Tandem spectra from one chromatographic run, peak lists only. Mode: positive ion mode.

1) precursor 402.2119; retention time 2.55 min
m/e	Intensity
110.069	8
123.118	18
145.050	36
189.086	6
202.107	100
203.113	11
241.095	7
245.058	5
281.062	7
330.138	5
400.209	9
402.215	14

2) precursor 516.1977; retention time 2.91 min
m/e	Intensity
110.072	8
147.046	3
147.061	3
148.072	6
166.051	4
295.109	11
313.119	100
314.121	29
315.115	4
339.096	13
340.104	5
389.194	5
454.200	5
514.277	7

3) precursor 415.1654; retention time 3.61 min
m/e	Intensity
147.043	5
171.035	8
189.042	5
209.050	18
227.059	68
228.059	11
237.126	6
245.069	100
246.072	18
255.115	11
263.080	67
287.167	5
412.256	8
413.257	9

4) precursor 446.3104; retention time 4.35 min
m/e	Intensity
101.058	13
109.063	4
136.061	33
137.064	5
142.086	36
144.097	4
157.080	4
160.097	100
161.100	9
260.185	8
332.207	26
411.294	4
428.299	5
446.306	15

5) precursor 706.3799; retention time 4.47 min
m/e	Intensity
131.087	8
137.055	5
253.105	6
343.172	6
379.175	8
381.195	6
382.187	5
423.203	6
456.209	7
457.216	6
491.355	5
581.301	24
582.298	11
706.380	100

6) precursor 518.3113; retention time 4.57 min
m/e	Intensity
137.057	5
145.101	6
147.081	5
149.133	5
188.073	6
202.123	8
244.169	5
246.112	5
382.236	7
400.244	5
418.258	5
515.302	7
516.290	6
518.314	100

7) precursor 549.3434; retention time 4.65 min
m/e	Intensity
197.080	1
227.157	2
285.159	2
299.175	44
300.183	100
301.187	21
302.190	3
424.261	12
425.266	18
426.269	5
427.272	2
547.297	2
547.355	2
549.344	25

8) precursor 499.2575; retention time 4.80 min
m/e	Intensity
173.133	4
231.089	3
251.096	7
257.107	4
269.106	35
270.109	6
287.117	65
288.121	8
305.127	100
306.130	14
307.132	2
323.137	8
391.300	3
499.259	11

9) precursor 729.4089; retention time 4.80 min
m/e	Intensity
269.106	15
270.114	2
287.116	20
288.125	2
305.127	47
306.131	7
323.138	5
385.183	2
499.259	100
500.260	21
501.268	6
501.319	2
517.271	5
727.428	2

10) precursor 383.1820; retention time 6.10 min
m/e	Intensity
93.071	5
95.084	9
119.085	11
121.100	7
123.043	9
139.112	5
153.087	7
197.080	7
209.079	8
213.161	5
237.107	6
251.089	6
381.187	8
383.185	100

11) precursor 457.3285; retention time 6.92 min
m/e	Intensity
107.087	4
137.095	3
149.132	6
159.116	6
161.094	4
161.133	6
175.150	3
189.166	4
199.145	4
203.145	3
252.100	3
419.298	3
439.321	3
457.330	100

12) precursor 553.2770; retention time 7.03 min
m/e	Intensity
197.077	4
237.112	8
449.223	4
463.208	5
479.285	5
509.254	8
510.267	5
522.226	24
523.258	17
525.284	7
526.295	4
551.267	100
551.370	14
553.283	79

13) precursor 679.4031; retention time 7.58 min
m/e	Intensity
181.082	4
233.105	3
291.153	3
309.137	3
367.177	3
487.250	4
661.399	10
662.402	3
676.452	3
677.333	3
679.403	100

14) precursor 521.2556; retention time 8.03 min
m/e	Intensity
193.082	1
237.107	2
433.200	2
434.249	2
449.261	3
450.273	2
462.241	5
463.247	2
492.220	1
493.261	5
506.217	1
519.260	39
519.341	1
521.254	100

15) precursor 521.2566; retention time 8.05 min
m/e	Intensity
111.082	2
193.082	1
351.176	2
434.248	2
449.270	3
461.218	2
462.244	6
478.238	1
492.222	1
493.260	4
506.231	2
519.261	28
521.254	100

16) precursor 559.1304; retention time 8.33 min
m/e	Intensity
123.042	11
195.102	4
197.078	4
209.077	4
223.064	5
237.112	5
239.127	4
271.121	4
301.209	8
369.191	5
428.231	4
557.285	5
557.401	3
559.129	100

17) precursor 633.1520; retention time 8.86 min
m/e	Intensity
123.042	12
179.067	6
181.083	8
193.082	6
197.082	7
223.096	7
237.109	6
255.123	9
295.155	5
297.133	7
351.179	5
357.069	7
631.433	5
633.149	100

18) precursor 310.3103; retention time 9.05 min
m/e	Intensity
69.071	42
81.069	62
95.087	60
100.078	49
102.091	100
114.092	45
123.037	44
149.132	42
181.081	42
218.869	41
237.110	66
251.128	80
253.137	67
310.313	67

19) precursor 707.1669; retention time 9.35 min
m/e	Intensity
123.039	8
181.086	4
195.100	6
197.074	4
237.107	5
271.113	3
295.149	3
327.140	4
357.067	8
369.184	4
373.104	4
409.225	4
705.397	4
707.170	100

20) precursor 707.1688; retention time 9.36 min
m/e	Intensity
123.042	4
137.058	3
193.089	3
223.093	3
224.096	2
249.110	2
251.125	3
295.151	5
323.148	3
329.164	2
341.158	2
356.065	3
704.542	3
707.169	100

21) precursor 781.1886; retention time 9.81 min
m/e	Intensity
123.041	7
137.060	4
195.098	5
209.079	4
223.061	4
237.107	5
251.128	6
267.124	4
355.066	5
357.072	8
359.031	3
361.021	3
367.181	4
781.190	100

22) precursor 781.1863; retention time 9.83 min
m/e	Intensity
197.077	3
209.078	3
237.113	3
251.132	3
286.008	3
299.062	4
325.163	3
355.069	5
356.073	3
357.064	6
359.031	4
381.186	4
779.520	3
781.188	100

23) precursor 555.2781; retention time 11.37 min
m/e	Intensity
123.041	73
158.964	31
177.087	30
181.083	57
195.099	58
209.078	32
237.109	100
251.125	29
253.106	36
293.138	30
295.152	51
552.633	33
553.301	30
555.277	31

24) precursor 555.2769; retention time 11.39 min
m/e	Intensity
123.041	77
137.056	47
181.084	60
193.082	49
195.099	62
197.079	39
209.078	43
237.110	100
251.126	52
293.136	36
295.150	64
311.146	44
553.296	49
555.285	50

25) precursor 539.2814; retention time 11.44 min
m/e	Intensity
123.041	34
181.082	19
193.083	18
209.078	18
235.129	16
237.110	46
251.125	18
281.295	23
282.279	100
283.282	23
295.148	16
299.303	16
537.267	18
537.299	20

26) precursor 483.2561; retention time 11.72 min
m/e	Intensity
123.041	64
179.068	48
181.082	41
193.085	25
195.099	37
209.079	35
223.094	32
235.130	25
237.109	100
293.137	26
295.154	58
351.178	22
481.277	53
483.255	28

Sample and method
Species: Ceratotherium simum simum
Mass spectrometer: maXis
Preparation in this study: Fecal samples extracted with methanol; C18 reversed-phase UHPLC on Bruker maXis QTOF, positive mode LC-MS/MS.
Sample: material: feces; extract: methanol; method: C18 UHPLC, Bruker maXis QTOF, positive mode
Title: SD Zoo - Rhino fecal samples 2019 - QTOF
Keywords: rhino, transition, fecal metabolome
Repository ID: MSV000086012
